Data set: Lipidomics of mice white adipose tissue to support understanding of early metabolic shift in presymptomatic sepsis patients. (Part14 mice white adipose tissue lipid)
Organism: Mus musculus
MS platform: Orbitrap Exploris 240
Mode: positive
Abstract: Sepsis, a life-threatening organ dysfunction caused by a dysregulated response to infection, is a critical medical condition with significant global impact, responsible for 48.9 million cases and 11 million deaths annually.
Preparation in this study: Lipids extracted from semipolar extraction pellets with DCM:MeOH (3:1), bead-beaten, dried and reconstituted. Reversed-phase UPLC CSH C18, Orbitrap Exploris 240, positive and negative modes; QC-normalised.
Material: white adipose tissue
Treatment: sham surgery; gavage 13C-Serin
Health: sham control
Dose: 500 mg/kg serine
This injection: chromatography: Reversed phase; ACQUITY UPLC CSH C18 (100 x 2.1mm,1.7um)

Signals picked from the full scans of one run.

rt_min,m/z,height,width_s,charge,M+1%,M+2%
16.21,1424.389,1.3e6,3,1,118,-
16.21,943.719,4.9e5,3,1,78,-
16.21,953.759,3.8e5,3,-,-,-
16.21,295.957,3.8e5,9,-,-,-
16.22,929.758,4.1e6,4,1,59,23
16.22,945.729,2.0e6,5,1,70,-
16.22,927.744,6.5e5,3,-,-,-
16.22,1286.847,4.2e5,3,2,165,-
16.22,813.693,4.0e5,3,-,-,-
16.23,1100.312,4.0e6,3,-,-,-
16.24,936.789,2.5e6,3,2,114,-
16.24,876.802,1.7e6,5,1,63,-
16.24,936.288,1.3e6,4,-,-,-
16.24,855.684,1.2e6,5,1,56,22
16.26,839.710,2.9e6,5,1,58,15
16.26,891.820,1.9e6,5,1,30,7
16.27,881.700,3.6e6,5,1,59,25
16.28,891.741,5.5e6,5,1,61,20
16.28,943.852,4.2e6,5,1,35,10
16.29,907.715,2.8e6,6,1,65,26
16.29,950.817,2.4e6,8,1,67,-
16.29,971.747,5.7e5,5,1,65,27
16.29,992.865,4.4e5,5,1,75,-
16.30,955.773,9.1e5,5,1,58,19
16.30,1006.880,8.0e5,5,1,66,35
16.30,721.579,3.7e5,8,1,39,-
16.31,912.802,4.4e6,5,1,69,-
16.31,968.863,2.0e6,4,1,63,-
16.31,917.758,1.6e6,4,1,61,17
16.31,933.730,8.5e5,5,1,65,31
16.31,288.922,4.7e5,9,-,-,-
16.34,1137.821,6.1e6,3,2,157,-
16.34,1137.321,2.7e6,3,-,-,-
16.34,885.859,4.7e5,4,-,-,-
16.36,869.700,6.3e6,3,1,64,26
16.36,827.710,5.6e6,3,1,60,20
16.36,864.802,5.4e6,3,1,59,22
16.36,843.684,1.9e6,3,1,66,-
16.36,829.798,1.7e6,4,1,60,-
16.37,973.798,2.4e6,3,2,138,-
16.38,796.738,2.3e6,4,1,50,21
16.40,577.518,1.8e6,4,-,-,-
16.40,228.105,1.1e6,6,-,-,-
16.40,882.751,8.5e5,9,-,-,-
16.40,948.733,8.2e5,5,-,-,-
16.41,575.504,2.6e6,4,1,53,-
16.41,218.700,2.0e6,4,-,-,-
16.41,603.533,1.3e6,5,-,-,-
16.41,218.950,1.3e6,4,-,-,-
16.41,218.944,1.2e6,3,-,-,-
16.42,915.817,5.0e6,3,-,-,-
16.42,601.520,3.8e6,4,1,42,-
16.42,941.827,3.5e6,5,-,-,-
16.42,225.204,1.6e6,4,-,-,-
16.42,227.449,1.4e6,5,-,-,-
16.42,225.197,1.4e6,3,-,-,-
16.42,300.145,1.1e6,13,-,-,-
16.42,225.454,1.0e6,5,-,-,-
16.43,203.086,4.5e6,5,-,-,-
16.43,970.877,4.3e6,5,1,46,-
16.43,908.767,1.4e6,7,-,-,-
16.44,881.749,4.8e6,8,-,-,-
16.46,1174.332,2.0e6,3,2,200,-
16.47,968.865,2.8e6,5,1,83,-
16.47,954.847,2.5e6,5,-,-,-
16.47,628.195,5.0e5,25,1,52,-
16.48,931.774,4.0e6,3,1,69,20
16.48,947.745,1.9e6,5,1,77,-
16.48,810.755,9.1e5,7,-,-,-
16.48,953.836,7.4e5,7,-,-,-
16.48,990.737,4.2e5,2,-,-,-
16.49,1010.307,1.1e6,3,2,172,-
16.51,866.818,4.9e5,7,1,54,22
16.52,836.770,4.1e6,5,1,57,19
16.52,892.832,2.0e6,4,1,54,18
16.52,841.726,1.5e6,4,1,57,18
16.52,952.832,1.1e6,8,-,-,-
16.52,857.700,6.4e5,4,1,55,19
16.52,879.820,4.8e5,5,-,-,-
16.53,867.741,4.3e6,5,1,58,19
16.53,919.851,3.3e6,5,1,35,-
16.53,883.715,1.9e6,5,1,63,24
16.53,288.922,5.1e5,11,-,-,-
16.54,1008.895,4.1e5,8,1,74,-
16.56,893.757,5.7e6,5,1,59,20
16.56,945.868,4.0e6,5,1,37,10
16.56,909.731,2.8e6,5,1,60,25
16.56,1211.840,2.8e6,3,2,167,-
16.56,1211.340,1.1e6,3,-,-,-
16.57,970.880,2.5e6,5,1,66,-
16.57,919.773,2.3e6,5,1,68,19
16.57,935.747,1.2e6,5,1,65,33
16.58,858.791,4.0e5,4,1,62,-
16.61,1047.316,6.2e5,3,2,200,-
16.64,1248.349,9.1e5,3,2,226,-
16.64,526.432,4.2e5,65,-,-,-
16.67,824.771,3.8e6,5,1,57,17
16.67,577.519,2.2e6,3,1,51,-
16.67,871.716,2.1e6,5,1,66,24
16.67,603.534,1.9e6,3,1,32,-
16.67,877.716,1.7e6,5,-,-,-
16.67,663.454,8.9e5,25,1,56,-
16.67,950.750,8.4e5,3,-,-,-
16.67,227.450,7.1e5,5,-,-,-
16.67,700.597,5.3e5,9,-,-,-
16.67,223.064,4.3e5,20,-,-,-
16.68,219.204,7.7e5,5,-,-,-
16.68,225.707,7.2e5,4,-,-,-
16.68,738.550,6.5e5,38,-,-,-
16.68,219.197,6.5e5,5,-,-,-
16.68,219.454,6.1e5,5,-,-,-
16.68,848.516,4.9e5,7,-,-,-
16.69,203.086,1.9e6,5,-,-,-
16.69,966.733,6.8e5,7,-,-,-
16.69,482.405,5.1e5,35,-,-,-
16.70,702.214,5.6e5,34,-,-,-
16.71,970.880,4.3e6,5,1,63,-
16.71,956.862,3.3e6,5,1,64,-
16.71,1085.324,1.7e6,3,2,136,-
16.71,950.765,1.0e6,5,1,55,-
16.71,1084.828,8.2e5,3,-,-,-
16.71,975.759,7.3e5,7,-,-,-
16.71,992.749,5.1e5,3,-,-,-
16.72,933.790,3.9e6,5,1,67,25
16.72,954.849,3.1e6,4,1,73,-
16.73,773.688,7.4e5,272,-,-,-
16.73,1010.911,6.5e5,3,1,63,-
16.74,1285.360,6.1e5,3,2,228,-
16.80,864.801,1.7e6,7,1,58,19
16.80,838.785,4.3e5,8,1,53,19
16.80,885.731,3.8e5,5,1,64,24
16.81,890.817,4.5e6,5,1,63,-
16.81,895.773,2.1e6,5,1,66,22
16.81,911.747,1.1e6,5,1,59,27
16.81,869.757,8.3e5,5,1,62,19
16.81,1121.835,6.2e5,4,2,148,-
16.81,948.887,5.3e5,5,-,-,-
16.82,916.832,3.1e6,6,1,66,-
16.82,921.789,1.4e6,6,1,68,24
16.82,937.762,7.7e5,6,1,62,30
16.82,860.807,6.3e5,3,1,60,25
16.82,942.844,5.0e5,5,-,-,-
16.82,898.784,4.3e5,4,1,64,-
16.83,1322.869,9.3e5,3,2,182,-
16.83,834.791,4.4e5,5,1,60,17
16.83,865.761,4.1e5,4,1,64,-
16.90,1158.846,4.3e5,3,2,139,-
16.91,1359.878,7.0e5,3,2,176,-
16.94,946.880,5.4e6,5,1,69,25
16.94,925.762,4.1e6,5,1,66,25
16.94,935.804,3.9e6,6,1,67,22
16.94,958.878,2.2e6,5,1,57,-
16.94,972.896,2.2e6,5,1,66,40
16.94,951.778,1.8e6,6,1,66,29
16.94,899.746,1.7e6,5,1,55,26
16.95,986.911,5.1e6,5,1,74,32
16.95,883.773,4.3e6,5,1,58,18
16.95,956.864,2.6e6,4,1,64,-
16.95,920.865,2.3e6,4,1,68,20
16.95,852.801,1.4e6,4,1,60,20
16.95,1012.927,9.6e5,4,1,67,35
16.95,961.823,6.4e5,5,1,70,28
16.95,977.790,4.0e5,4,1,47,-
16.95,998.912,3.7e5,5,1,94,-
16.96,857.757,3.8e5,5,1,78,-
17.07,918.846,6.4e5,5,1,66,-
17.07,923.805,3.7e5,6,1,64,24
17.18,932.864,1.4e6,5,1,68,31
17.18,988.927,8.1e5,5,1,65,27
17.18,937.820,7.1e5,5,1,66,21
17.18,953.794,3.7e5,5,1,53,23
17.20,906.849,9.6e5,4,1,60,30
17.20,962.911,5.3e5,4,1,75,27
17.20,911.805,4.7e5,4,1,58,20
17.21,958.880,6.6e5,7,1,68,46
17.21,880.833,6.2e5,4,1,68,23
17.21,936.895,4.3e5,4,1,58,18
17.32,874.786,6.2e5,3,1,53,-
17.32,900.802,5.3e5,3,1,60,-
17.32,902.816,3.8e5,3,-,-,-
17.44,908.864,4.2e5,5,1,67,20
17.88,900.801,4.6e5,4,-,-,-
17.88,874.785,4.5e5,4,-,-,-
18.85,371.241,3.9e5,255,1,24,-
20.61,228.105,8.0e5,195,-,-,-
20.79,721.579,4.0e5,258,-,-,-
20.97,874.786,6.2e5,5,-,-,-
20.99,360.363,1.6e6,162,1,27,4
20.99,389.397,9.1e5,275,-,-,-
21.01,295.957,7.1e5,69,1,8,-
21.02,226.952,1.4e6,7,1,3,-
21.02,362.926,4.2e5,7,-,-,-
21.03,395.411,7.1e5,4,1,26,-
21.03,430.914,6.7e5,6,1,6,-
21.03,488.301,5.6e5,3,-,-,-
21.03,272.944,5.4e5,7,1,16,14
21.03,497.480,3.9e5,3,2,63,-
21.04,288.922,8.2e5,13,-,-,-
